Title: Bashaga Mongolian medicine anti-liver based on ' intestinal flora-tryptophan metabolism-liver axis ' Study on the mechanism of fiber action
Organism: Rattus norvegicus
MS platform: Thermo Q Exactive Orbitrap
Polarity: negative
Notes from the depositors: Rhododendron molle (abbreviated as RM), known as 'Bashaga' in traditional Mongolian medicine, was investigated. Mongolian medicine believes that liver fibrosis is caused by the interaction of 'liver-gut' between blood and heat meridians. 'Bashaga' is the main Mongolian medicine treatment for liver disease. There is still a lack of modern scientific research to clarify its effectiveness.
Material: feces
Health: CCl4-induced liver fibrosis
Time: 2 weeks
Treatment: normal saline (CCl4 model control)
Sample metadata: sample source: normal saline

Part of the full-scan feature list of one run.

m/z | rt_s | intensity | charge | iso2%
511.2734 | 450 | 2.7e4 | - | -
224.8264 | 452 | 4.7e5 | - | -
127.8690 | 452 | 1.7e5 | - | -
291.1967 | 452 | 1.1e5 | - | -
327.1999 | 452 | 8.3e4 | - | -
453.3004 | 452 | 7.0e4 | - | -
325.8537 | 452 | 6.8e4 | - | -
503.3377 | 452 | 6.7e4 | - | -
557.2734 | 452 | 5.9e4 | - | -
244.8843 | 452 | 5.0e4 | - | -
138.9057 | 452 | 4.5e4 | - | -
552.2541 | 452 | 4.2e4 | - | -
204.8631 | 452 | 4.0e4 | - | -
241.8859 | 452 | 3.9e4 | - | -
214.8908 | 452 | 3.9e4 | - | -
381.9597 | 452 | 3.6e4 | - | -
219.8621 | 452 | 3.6e4 | - | -
263.8661 | 452 | 3.5e4 | - | -
404.8461 | 452 | 3.5e4 | - | -
279.7969 | 452 | 3.3e4 | - | -
497.3485 | 452 | 2.8e4 | - | -
203.8553 | 452 | 2.8e4 | - | -
102.9474 | 454 | 4.0e5 | - | -
215.8680 | 454 | 2.0e5 | - | -
221.8420 | 454 | 1.2e5 | - | -
361.2384 | 454 | 1.0e5 | - | -
326.9032 | 454 | 5.9e4 | - | -
245.9030 | 454 | 5.5e4 | - | -
326.8466 | 454 | 3.9e4 | - | -
147.9410 | 454 | 3.6e4 | - | -
489.8242 | 454 | 3.4e4 | - | -
299.8244 | 454 | 3.4e4 | - | -
522.3349 | 454 | 3.2e4 | - | -
197.9015 | 454 | 3.0e4 | - | -
187.8726 | 454 | 3.0e4 | - | -
116.0241 | 454 | 3.0e4 | - | -
566.3462 | 456 | 5.0e5 | - | -
537.2892 | 456 | 4.8e5 | 1 | -
481.3534 | 456 | 3.0e5 | 1 | -
247.8922 | 456 | 2.3e5 | - | -
395.1525 | 456 | 2.1e5 | - | -
659.5100 | 456 | 2.0e5 | 1 | -
420.0930 | 456 | 1.8e5 | - | -
313.2385 | 456 | 1.3e5 | - | -
422.0899 | 456 | 1.3e5 | - | -
454.1344 | 456 | 8.8e4 | - | -
425.2311 | 456 | 6.5e4 | - | -
246.8639 | 456 | 5.4e4 | - | -
147.9380 | 456 | 5.0e4 | - | -
492.1089 | 456 | 4.2e4 | - | -
337.8608 | 456 | 3.4e4 | - | -
316.8150 | 456 | 3.4e4 | - | -
322.8508 | 456 | 2.9e4 | - | -
637.4310 | 456 | 2.8e4 | - | -
429.2975 | 459 | 2.3e5 | 1 | -
249.8487 | 459 | 1.9e5 | - | -
217.8651 | 459 | 1.6e5 | - | -
176.8360 | 459 | 1.5e5 | - | -
251.1651 | 459 | 1.2e5 | - | -
581.3325 | 459 | 8.6e4 | - | -
159.8590 | 459 | 6.8e4 | - | -
469.2947 | 459 | 5.6e4 | - | -
529.3017 | 459 | 5.4e4 | - | -
496.2670 | 459 | 5.1e4 | - | -
535.3113 | 459 | 4.0e4 | - | -
341.8361 | 459 | 3.7e4 | - | -
211.9461 | 459 | 3.7e4 | - | -
205.9227 | 459 | 3.6e4 | - | -
483.3115 | 461 | 3.4e5 | - | -
561.3279 | 461 | 3.0e5 | - | -
578.2184 | 461 | 2.1e5 | - | -
433.3322 | 461 | 1.9e5 | 1 | -
501.3223 | 461 | 1.5e5 | - | -
546.2816 | 461 | 1.5e5 | - | -
601.2471 | 461 | 1.4e5 | - | -
329.2156 | 461 | 1.4e5 | - | -
557.4421 | 461 | 1.3e5 | - | -
259.8775 | 461 | 1.1e5 | - | -
225.8968 | 461 | 9.0e4 | - | -
325.1844 | 461 | 8.1e4 | - | -
536.3702 | 461 | 8.0e4 | - | -
207.9305 | 461 | 6.3e4 | - | -
563.2712 | 461 | 5.8e4 | - | -
278.8532 | 461 | 4.7e4 | - | -
229.9006 | 461 | 4.3e4 | - | -
482.7895 | 461 | 3.3e4 | - | -
499.3086 | 461 | 3.3e4 | - | -
146.9224 | 463 | 1.3e5 | - | -
161.8488 | 463 | 8.0e4 | - | -
343.2489 | 463 | 7.6e4 | - | -
453.3220 | 463 | 7.1e4 | - | -
475.3058 | 463 | 6.1e4 | - | -
326.8297 | 463 | 5.1e4 | - | -
276.8677 | 463 | 4.4e4 | - | -
209.9184 | 463 | 4.4e4 | - | -
187.9280 | 463 | 4.3e4 | - | -
229.9156 | 463 | 4.2e4 | - | -
451.3062 | 463 | 4.1e4 | - | -
194.9236 | 463 | 4.0e4 | - | -
247.8986 | 463 | 3.7e4 | - | -
231.8824 | 463 | 2.7e4 | - | -
489.3221 | 463 | 2.7e4 | - | -
125.8720 | 465 | 3.0e5 | - | -
536.2083 | 465 | 1.9e5 | - | -
504.2707 | 465 | 1.6e5 | - | -
242.8872 | 465 | 1.2e5 | - | -
209.8331 | 465 | 1.1e5 | - | -
396.3118 | 465 | 1.1e5 | - | -
234.8554 | 465 | 1.0e5 | - | -
521.2937 | 465 | 8.9e4 | - | -
173.9253 | 465 | 8.1e4 | - | -
163.8459 | 465 | 7.2e4 | - | -
352.8533 | 465 | 6.0e4 | - | -
197.9056 | 465 | 5.5e4 | - | -
245.9041 | 465 | 5.4e4 | - | -
349.8670 | 465 | 5.4e4 | - | -
163.8964 | 465 | 5.4e4 | - | -
277.1443 | 465 | 5.2e4 | - | -
180.8302 | 465 | 5.0e4 | - | -
332.1739 | 465 | 4.6e4 | - | -
223.8390 | 465 | 3.7e4 | - | -
206.8603 | 465 | 2.8e4 | - | -
523.3121 | 467 | 3.6e5 | 1 | -
336.8587 | 467 | 3.6e5 | - | -
497.2888 | 467 | 1.6e5 | 1 | -
178.8331 | 467 | 1.4e5 | - | -
221.1541 | 467 | 1.3e5 | - | -
495.3149 | 467 | 1.2e5 | - | -
362.8754 | 467 | 9.2e4 | - | -
252.9161 | 467 | 7.4e4 | - | -
246.8949 | 467 | 7.3e4 | - | -
461.3274 | 467 | 7.2e4 | - | -
487.3427 | 467 | 7.0e4 | - | -
447.3477 | 467 | 6.5e4 | - | -
353.8487 | 467 | 6.2e4 | - | -
269.9064 | 467 | 6.0e4 | - | -
493.3535 | 467 | 5.2e4 | - | -
370.8387 | 467 | 4.1e4 | - | -
295.9223 | 467 | 4.1e4 | - | -
145.9406 | 467 | 3.9e4 | - | -
355.8496 | 467 | 3.9e4 | - | -
343.8932 | 467 | 3.5e4 | - | -
498.7839 | 467 | 3.5e4 | - | -
605.4414 | 467 | 3.0e4 | - | -
243.1962 | 470 | 2.7e5 | - | -
568.2177 | 470 | 2.6e5 | - | -
604.1952 | 470 | 2.0e5 | - | -
489.3587 | 470 | 8.4e4 | - | -
305.8608 | 470 | 4.0e4 | - | -
319.2277 | 470 | 4.0e4 | - | -
603.4258 | 470 | 4.0e4 | - | -
161.8836 | 470 | 3.7e4 | - | -
476.7761 | 470 | 3.3e4 | - | -
119.9063 | 470 | 2.8e4 | - | -
583.3362 | 472 | 5.0e5 | 1 | -
503.3378 | 472 | 2.6e5 | - | -
455.2415 | 472 | 2.6e5 | 1 | -
437.3119 | 472 | 2.4e5 | - | -
634.3336 | 472 | 2.0e5 | - | -
506.3244 | 472 | 1.8e5 | 1 | -
638.2762 | 472 | 1.5e5 | - | -
556.3173 | 472 | 1.3e5 | - | -
419.2801 | 472 | 8.2e4 | - | -
451.3429 | 472 | 8.0e4 | - | -
159.8858 | 472 | 6.8e4 | - | -
595.2890 | 472 | 6.3e4 | - | -
143.9378 | 472 | 4.4e4 | - | -
366.2107 | 474 | 4.4e5 | - | -
524.3360 | 474 | 2.8e5 | - | -
361.2381 | 474 | 1.5e5 | - | -
623.4524 | 474 | 1.1e5 | - | -
602.1785 | 474 | 1.1e5 | - | -
356.0470 | 474 | 8.1e4 | - | -
604.1749 | 474 | 7.1e4 | - | -
431.3166 | 474 | 6.9e4 | - | -
443.1702 | 474 | 5.9e4 | - | -
148.9691 | 474 | 4.3e4 | - | -
389.9214 | 474 | 4.3e4 | - | -
619.4213 | 474 | 4.2e4 | - | -
227.9345 | 474 | 4.0e4 | - | -
527.3039 | 474 | 4.0e4 | - | -
405.3010 | 476 | 3.2e5 | 1 | -
526.3518 | 476 | 2.0e5 | - | -
247.1701 | 476 | 1.4e5 | - | -
607.3306 | 476 | 9.4e4 | - | -
338.8590 | 476 | 8.1e4 | - | -
472.8335 | 476 | 5.9e4 | - | -
325.2386 | 476 | 4.6e4 | - | -
328.0520 | 476 | 4.1e4 | - | -
118.9315 | 476 | 3.7e4 | - | -
417.9159 | 476 | 3.6e4 | - | -
539.3043 | 476 | 3.4e4 | - | -
325.1659 | 476 | 3.3e4 | - | -
492.3410 | 476 | 3.0e4 | - | -
256.8462 | 476 | 2.9e4 | - | -
476.1464 | 478 | 8.3e4 | - | -
439.1421 | 478 | 6.5e4 | - | -
294.2157 | 478 | 5.6e4 | - | -
443.3159 | 478 | 4.6e4 | - | -
290.8538 | 478 | 4.1e4 | - | -
